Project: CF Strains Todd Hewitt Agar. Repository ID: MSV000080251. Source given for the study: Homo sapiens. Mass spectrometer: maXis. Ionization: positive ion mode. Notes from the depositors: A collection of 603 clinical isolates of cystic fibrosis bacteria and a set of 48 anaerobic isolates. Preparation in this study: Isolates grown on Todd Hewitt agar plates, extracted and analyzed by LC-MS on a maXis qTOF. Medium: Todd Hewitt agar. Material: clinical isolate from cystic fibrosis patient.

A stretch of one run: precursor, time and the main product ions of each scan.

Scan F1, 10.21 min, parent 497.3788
87.0449:8 97.0993:10 106.9638:9 132.9870:10 173.1335:9 175.0325:8 183.1971:9 184.8853:9 187.0948:8 202.1030:7 212.2370:9 239.1450:8 255.1279:8 263.2568:8 266.1061:8 326.1724:9 337.7989:9 381.8021:9 384.2181:8 495.2878:8 495.5577:8 497.3810:100

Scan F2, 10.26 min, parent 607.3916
123.1156:14 220.9431:14 226.2161:14 236.1416:14 243.1983:15 257.2138:14 271.2275:16 282.2788:21 285.2401:14 299.3051:21 384.1439:16 434.4114:15 440.2011:17 494.9160:18 495.2662:100 496.2687:22 497.2715:15 551.3300:77 552.3264:33 605.4291:16 605.4742:18 607.3906:17

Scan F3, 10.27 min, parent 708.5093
125.0577:17 217.1946:15 233.1726:14 257.2054:23 271.2216:18 300.2213:15 357.9520:16 495.2708:23 495.4335:16 551.3250:30 565.4123:17 567.5699:16 607.3882:46 607.4708:15 608.3888:53 608.4343:15 623.3635:17 639.4491:24 663.4507:100 664.4559:30 705.4379:18 705.4916:24

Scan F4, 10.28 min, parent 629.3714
87.0410:12 120.9633:10 123.1243:13 177.1610:12 197.1872:11 209.8339:15 231.1398:11 236.2085:10 257.2147:12 269.2050:11 283.2322:10 288.1075:11 298.2539:12 314.0969:11 347.0127:12 489.3807:11 557.3574:11 575.3818:11 601.4097:11 625.4771:10 626.4120:12 629.3732:100

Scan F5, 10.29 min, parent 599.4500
121.1033:12 129.8850:15 132.1079:12 134.0918:12 151.1023:13 157.1236:12 177.1125:19 312.2921:14 411.3469:11 422.0656:11 453.2812:16 455.3957:12 473.3138:12 488.3566:12 501.3442:12 559.3726:14 576.8323:12 584.4232:12 596.4571:20 596.5858:14 597.4232:17 599.4509:100

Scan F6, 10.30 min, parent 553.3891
80.9442:9 87.0458:11 97.0639:9 101.0544:8 160.9845:10 163.0543:8 175.0374:8 184.9012:10 261.7522:12 281.2617:10 296.2625:11 296.3309:8 311.1969:8 311.3021:9 313.2764:8 329.2162:10 339.3264:9 550.6284:31 551.4113:18 551.6320:18 551.7007:9 553.3877:100

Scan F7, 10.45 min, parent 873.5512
157.1232:14 162.0704:15 200.1202:12 203.1264:15 204.0908:12 237.1682:11 247.1472:12 271.2224:12 272.2307:22 286.2336:13 313.2791:11 413.3052:11 426.3102:13 429.2830:12 461.0199:11 510.4507:11 618.4337:11 634.9403:13 647.4845:11 703.4415:13 709.4808:11 873.5536:100

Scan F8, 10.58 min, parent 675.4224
109.1353:8 120.0882:24 129.0527:9 155.0127:9 187.2006:13 229.1826:9 244.2223:10 282.1627:9 307.1249:9 432.3830:9 481.4179:13 533.4587:10 534.4628:11 536.5278:9 585.5257:11 629.4208:12 630.4120:9 631.4456:9 671.4894:9 672.1026:9 673.5291:10 675.4252:100

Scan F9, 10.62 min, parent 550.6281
119.0860:12 122.0568:12 132.9868:13 133.0877:17 138.1260:16 156.1037:13 161.0980:13 177.1611:15 222.0879:14 285.2466:12 296.2604:16 299.2538:13 313.1921:12 320.2571:12 367.1532:13 419.3339:13 435.2110:12 437.0127:12 441.2105:13 497.2728:33 548.4055:19 550.6335:100

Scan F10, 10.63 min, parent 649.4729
117.0513:11 135.0060:11 141.1268:10 148.9378:10 149.1344:12 182.0846:12 194.9993:10 209.1923:11 219.2117:10 256.9247:12 266.2614:10 299.2553:13 331.3406:12 421.2669:20 435.2792:14 436.3439:10 507.4403:63 508.4406:33 562.4531:14 563.4738:10 647.4220:27 649.4791:100

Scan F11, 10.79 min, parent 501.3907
132.9869:8 135.0036:13 135.1182:14 145.0814:8 162.0482:8 182.0336:8 188.0311:7 244.0358:8 254.9689:10 254.9987:11 270.1813:7 295.1790:9 324.9525:8 357.1961:7 399.2389:7 399.8628:7 411.2763:8 437.1948:7 443.3983:7 457.2782:14 482.4092:8 501.3897:100

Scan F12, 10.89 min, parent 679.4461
177.1114:16 308.2959:16 363.1717:15 439.2086:30 461.9426:18 487.4203:15 493.2484:41 495.2573:40 549.3117:100 550.3095:53 551.3268:34 605.3148:18 605.3712:89 606.3760:64 607.3821:44 656.8972:14 661.4413:89 662.4389:61 663.4470:26 675.4940:15 677.4047:83 679.4472:20

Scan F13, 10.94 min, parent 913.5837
86.0293:8 87.0389:6 139.1262:7 203.1280:6 215.1654:6 234.1745:7 311.2645:7 313.2728:6 314.2758:6 549.4716:6 550.4892:9 550.5998:7 658.3550:7 659.3423:6 715.3229:6 826.8732:6 909.5521:10 910.5920:6 910.6619:6 911.7183:7 911.8971:6 913.5818:100

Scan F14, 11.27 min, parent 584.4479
107.0830:53 119.0861:51 123.1222:51 149.1354:55 151.1465:58 176.0147:66 205.1978:89 228.1006:74 234.7749:60 281.2932:78 282.2767:100 299.2974:51 310.1811:65 313.1994:54 313.3260:60 403.2689:65 498.2781:50 537.5166:52 538.5311:60 556.8887:61 581.3343:51 582.5956:53

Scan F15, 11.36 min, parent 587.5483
95.0804:5 125.1265:6 133.1015:6 199.0088:5 250.9252:7 284.2940:5 303.1837:7 333.9840:5 338.0982:5 343.2018:7 353.3182:5 427.2727:5 465.3512:5 481.8026:5 495.0042:5 545.3384:5 567.4701:5 568.5314:5 571.2696:8 584.4106:7 585.3962:6 587.5472:100

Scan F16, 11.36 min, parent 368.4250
81.0695:9 86.0941:6 132.0715:8 154.0318:11 175.0349:7 175.1165:7 177.0527:5 183.1842:7 187.0946:6 244.7724:5 250.1197:7 278.2496:10 294.1758:7 301.1277:6 306.7316:6 323.3062:5 324.3276:23 325.3227:12 335.2021:7 349.3127:6 352.2391:6 368.4294:100

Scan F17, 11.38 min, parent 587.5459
124.1165:7 163.0464:5 177.0417:6 256.2619:6 282.2724:6 330.2915:6 361.1324:5 368.2046:6 388.2721:6 429.8521:6 432.3244:6 523.2955:6 542.9861:6 543.3660:5 565.3729:5 566.1200:7 575.3237:6 581.9418:8 584.4208:8 584.8851:6 585.5247:7 587.5466:100

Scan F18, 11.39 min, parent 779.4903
200.1233:12 200.9932:13 203.1295:11 204.0883:12 222.1141:12 231.2090:12 235.1614:11 244.1627:12 282.2557:13 287.1899:11 405.2504:11 441.2401:11 497.3056:15 505.3351:11 551.5382:14 569.4025:12 664.4547:11 707.5156:13 711.5004:100 712.5021:44 723.5067:12 733.4824:11

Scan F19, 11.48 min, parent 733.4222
88.0490:54 107.9671:41 113.1315:41 124.0840:38 175.0347:41 184.0748:45 203.1240:42 256.9149:39 395.0510:46 396.9815:43 427.3666:45 481.2479:43 503.0055:41 535.4694:41 561.0048:41 643.3393:82 644.3689:45 674.3663:43 684.3688:45 684.4300:65 730.5102:39 733.4172:100

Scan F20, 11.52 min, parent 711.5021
101.0711:9 158.0124:6 247.0112:6 289.2364:10 311.2189:7 313.2661:7 341.2131:7 366.1758:6 441.2437:7 442.2490:6 455.2715:6 469.2769:12 483.2883:17 497.3068:9 577.5383:6 578.5165:7 579.5131:9 607.3890:13 608.3954:6 707.5005:10 708.5031:8 711.5003:100

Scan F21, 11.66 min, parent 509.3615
106.0874:17 135.0024:14 138.8920:12 175.0399:13 184.8902:12 194.0258:15 222.1142:14 254.2389:13 254.2706:15 256.2607:20 283.2621:20 287.1759:21 288.9378:13 290.9688:13 371.1631:14 377.3663:17 390.7361:12 469.3211:15 471.4337:13 473.0321:12 507.3165:13 509.3660:100

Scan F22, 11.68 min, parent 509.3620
81.0694:12 87.0409:11 88.0752:15 102.0941:12 117.9670:14 135.0023:20 176.0646:23 177.0657:20 199.1264:11 250.2483:11 256.2646:24 257.2719:11 272.2599:12 283.2621:12 294.2130:17 342.1783:11 372.1654:13 465.3849:12 469.3761:18 507.2097:11 507.3351:11 509.3628:100

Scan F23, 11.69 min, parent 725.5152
73.8764:10 97.0325:10 99.0856:14 121.1010:10 132.9867:17 142.0989:11 147.0972:10 148.9959:10 153.0536:10 175.0321:10 203.1254:12 229.1493:14 237.0952:10 291.2098:11 512.3084:11 512.4434:11 685.4256:19 686.4399:26 687.4282:10 722.6801:11 723.4948:10 725.5135:100

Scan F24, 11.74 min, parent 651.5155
159.1562:7 162.0584:9 206.1359:8 237.1936:8 250.9316:8 314.9985:7 382.0816:8 383.3144:7 467.4938:7 485.8739:7 508.4740:8 577.9269:7 583.4323:11 608.4222:100 609.4313:37 610.4348:12 611.0179:7 631.5762:8 647.5428:8 649.4496:17 649.5141:8 651.5160:51

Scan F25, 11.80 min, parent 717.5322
131.0773:9 162.0483:10 164.0073:9 187.0702:11 207.9980:11 218.0274:9 269.2901:10 283.2827:9 418.2578:9 474.3152:72 474.3951:9 475.3209:16 497.3157:10 523.4697:14 530.3745:100 531.3781:39 586.4359:92 586.5184:12 587.4414:39 588.4350:24 713.3754:9 717.5228:10

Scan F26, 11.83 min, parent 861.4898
132.1012:18 145.0887:14 146.0001:12 179.8997:14 226.9552:12 270.9728:14 272.3293:13 274.0971:14 274.2797:15 275.1479:15 300.1285:14 341.1207:14 359.1980:15 497.2981:18 683.4684:13 695.5316:15 725.5150:100 726.5197:38 726.5961:14 727.5252:27 792.5530:15 859.5995:14

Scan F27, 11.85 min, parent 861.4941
46.0371:13 132.1012:10 132.9825:10 185.9817:14 203.1271:11 215.1605:13 226.9465:11 261.0714:10 273.0924:18 274.2733:11 279.1892:10 325.3402:11 385.0838:11 532.9325:11 589.3430:11 626.4764:11 635.9458:15 706.4747:11 723.4948:12 724.0991:13 725.5126:100 726.5242:15

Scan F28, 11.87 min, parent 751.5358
87.0411:11 115.0769:9 127.0441:9 203.1301:9 210.0473:8 233.1696:9 314.2770:8 316.2042:8 495.3012:20 497.3158:14 498.3158:9 499.3218:9 523.3196:8 567.3398:9 598.5426:10 609.3441:9 626.4709:9 695.5033:13 709.3891:9 748.4884:11 749.4838:13 751.5348:100

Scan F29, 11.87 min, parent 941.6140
115.0769:17 116.8837:9 176.0755:10 222.1148:15 316.1158:9 341.3007:10 357.2040:9 634.8779:8 663.4016:8 677.3654:11 677.4430:8 685.3605:10 699.2697:9 725.5061:9 773.4848:12 777.1436:8 847.9826:16 891.4204:10 926.2135:10 938.6514:13 938.7367:10 941.6155:100

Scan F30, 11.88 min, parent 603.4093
88.0492:19 109.0990:21 111.1152:22 120.0884:24 176.0676:23 183.0652:22 216.1237:20 230.0474:25 255.2358:19 257.2138:26 271.2642:19 319.1912:22 337.7221:27 342.2011:18 419.2367:21 475.3206:18 476.3164:19 581.2436:20 586.4480:22 601.4973:27 601.5371:40 603.4103:100
